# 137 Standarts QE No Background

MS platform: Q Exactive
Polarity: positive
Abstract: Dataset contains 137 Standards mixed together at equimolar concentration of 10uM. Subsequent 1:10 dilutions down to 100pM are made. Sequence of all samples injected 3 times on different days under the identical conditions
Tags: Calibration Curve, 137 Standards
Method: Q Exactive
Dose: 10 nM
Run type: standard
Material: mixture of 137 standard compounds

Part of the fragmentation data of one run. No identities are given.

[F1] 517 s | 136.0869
82.0657:2 83.0608:2 95.0608:49 96.0687:22 109.0763:27 119.0604:3 136.0868:100

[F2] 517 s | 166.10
84.0451:10 115.9644:8 124.0871:100 125.0712:9 138.0809:5 142.9671:13 148.0869:5 151.0752:5 166.0974:62

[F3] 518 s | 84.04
84.0449:100 84.0562:21 84.0643:24 84.0812:4

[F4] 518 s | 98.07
77.9994:6 81.0452:15 87.0045:23 90.9482:4 98.0717:100

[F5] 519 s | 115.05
82.0531:100 97.0653:46 97.0764:34 98.0605:13 98.0967:5 115.0506:36

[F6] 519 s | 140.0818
81.0452:5 82.0657:4 97.0764:10 98.0717:100 99.0557:18 99.0919:6 116.9721:16 122.0714:42 123.0550:5 123.0920:8 140.0818:40

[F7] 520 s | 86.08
80.9747:3 82.9309:3 86.0799:100

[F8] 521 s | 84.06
84.0449:100 84.0563:23 84.0643:25 84.0812:4

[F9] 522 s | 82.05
80.0387:3 82.0486:43 82.0531:100

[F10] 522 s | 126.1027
81.0452:3 82.0657:7 83.0610:7 84.0562:12 84.0688:3 84.0813:5 85.0766:30 86.0844:9 96.0812:5 98.0716:3 99.0920:3 109.0763:48 112.0633:3 126.1027:100

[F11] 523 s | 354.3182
75.0267:53 77.0060:52 79.0215:41 83.0860:5 85.1020:5 93.0371:55 95.0163:100 97.1017:13 99.0627:12 107.0524:16 113.0786:9 117.0733:85 121.0682:11 131.0888:96 135.0834:19 145.1042:16 147.0833:22 149.0992:12 295.2813:4 313.2916:24 331.3018:15

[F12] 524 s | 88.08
81.9677:2 86.0069:9 88.0762:100

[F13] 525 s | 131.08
78.9996:5 85.0765:100 88.0048:49 89.9403:6 97.0098:8 98.0482:6 115.9640:7 116.9714:6 131.0816:5

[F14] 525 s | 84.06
84.0449:100 84.0562:29 84.0642:29 84.0813:5

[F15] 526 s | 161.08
79.0296:23 93.0453:34 95.0608:7 111.0552:4 119.0598:11 120.0559:97 121.0640:24 134.0711:28 161.0821:100

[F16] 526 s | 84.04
83.0611:1 84.0450:100 84.0563:40 84.0643:38 84.0811:6

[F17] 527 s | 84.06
84.0450:100 84.0562:39 84.0643:36 84.0813:7

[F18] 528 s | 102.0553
80.9172:20 84.0815:100 89.0109:19 91.0008:26 102.0551:23

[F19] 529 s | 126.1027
81.0452:4 82.0657:11 83.0609:8 84.0561:15 84.0813:6 85.0402:3 85.0765:34 86.0843:11 96.0811:5 97.0765:2 98.0718:3 99.0920:5 109.0763:49 112.0633:2 126.1026:100

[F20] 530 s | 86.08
85.0766:22 86.0373:20 86.0435:85 86.0605:87 86.0733:21 86.0798:100 86.0844:87 86.0969:36

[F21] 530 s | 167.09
109.0764:4 125.0823:100 150.1025:9 167.0925:21

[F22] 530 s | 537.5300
281.2947:19 282.2788:100 299.3055:12

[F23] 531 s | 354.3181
75.0267:50 77.0060:45 79.0216:40 85.1017:4 93.0370:44 95.0163:88 97.1015:5 99.0627:10 107.0524:10 113.0783:5 117.0732:84 121.0677:11 131.0887:100 135.0835:18 145.1040:15 147.0835:22 149.0987:11 313.2907:16

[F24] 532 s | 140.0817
81.0454:4 82.0658:7 97.0763:12 98.0717:100 99.0557:28 99.0920:9 111.0918:4 116.9722:13 122.0714:50 123.0552:6 123.0918:11 140.0817:58

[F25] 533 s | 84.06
84.0449:100 84.0562:49 84.0643:35 84.0812:7

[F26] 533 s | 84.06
84.0450:100 84.0563:56 84.0643:46 84.0812:8

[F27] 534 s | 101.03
83.0497:70 84.0688:26 84.0814:100 89.0027:14 89.0128:11

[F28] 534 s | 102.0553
84.0814:100 94.9797:41

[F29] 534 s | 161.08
79.0297:15 93.0452:29 95.0610:10 96.0449:10 107.0606:3 119.0606:8 120.0558:73 121.0637:20 133.0646:7 134.0713:23 161.0822:100

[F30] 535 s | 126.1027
81.0452:3 82.0656:10 83.0608:7 84.0562:18 84.0686:2 84.0812:6 85.0766:33 86.0844:13 96.0813:5 97.0763:3 98.0718:4 99.0919:3 109.0764:48 111.0793:2 126.1027:100

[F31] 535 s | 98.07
81.0453:17 87.0046:9 98.0717:100

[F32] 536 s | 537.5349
281.2949:22 282.2789:100 299.3055:14

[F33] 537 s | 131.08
78.9996:6 85.0766:97 88.0048:100 89.9404:12 97.0099:41 98.0478:11 107.9507:7 115.9643:28 121.9664:4

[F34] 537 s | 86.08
85.0766:22 86.0371:12 86.0435:61 86.0605:59 86.0735:19 86.0798:87 86.0844:100 86.0969:26

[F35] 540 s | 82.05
81.0454:46 82.0486:51 82.0531:100 82.0657:77

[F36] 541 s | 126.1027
81.0452:3 82.0657:10 83.0609:7 84.0562:21 84.0815:6 85.0766:40 86.0844:12 96.0813:4 97.0763:2 98.0717:4 99.0921:5 109.0763:47 111.0558:2 126.1027:100

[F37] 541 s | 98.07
77.9995:1 81.0453:18 81.0535:3 83.0565:1 83.0609:1 87.0046:7 90.9482:1 98.0718:100

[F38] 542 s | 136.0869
83.0609:5 93.0452:2 95.0608:41 96.0686:23 107.0607:2 108.0561:2 109.0764:24 119.0603:6 136.0869:100

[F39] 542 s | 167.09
109.0765:5 125.0823:100 150.1026:9 167.0926:20

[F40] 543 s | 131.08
85.0765:79 88.0048:100 89.9404:6 97.0101:41 98.0478:12 107.9508:6 115.9645:18

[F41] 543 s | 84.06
78.8735:1 84.0563:100

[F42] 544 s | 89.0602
77.9993:21 87.0046:100

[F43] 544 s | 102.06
84.0534:56 84.0813:100 85.0849:88

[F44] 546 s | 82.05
80.0500:3 82.0486:42 82.0532:100

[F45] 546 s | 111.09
78.9994:2 88.0047:43 94.0656:4 96.0687:2 97.0100:14 111.0920:100

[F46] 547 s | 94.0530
93.0450:11 94.0419:17 94.0530:21 94.0655:100

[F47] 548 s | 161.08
79.0297:26 93.0452:35 95.0609:7 96.0448:7 107.0610:4 119.0606:10 120.0559:88 121.0635:18 133.0650:7 134.0715:18 161.0823:100

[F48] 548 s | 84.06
84.0450:100 84.0562:80 84.0643:42 84.0814:10

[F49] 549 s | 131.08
85.0765:100 88.0047:90 88.0765:4 89.9403:7 97.0098:38 98.0478:20 115.9641:18 116.9720:6

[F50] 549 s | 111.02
83.0609:4 88.0048:100 93.0704:5 94.0656:11 96.0561:4 96.0686:6 97.0100:32

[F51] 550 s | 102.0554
84.0813:100 91.0012:27 102.0555:32
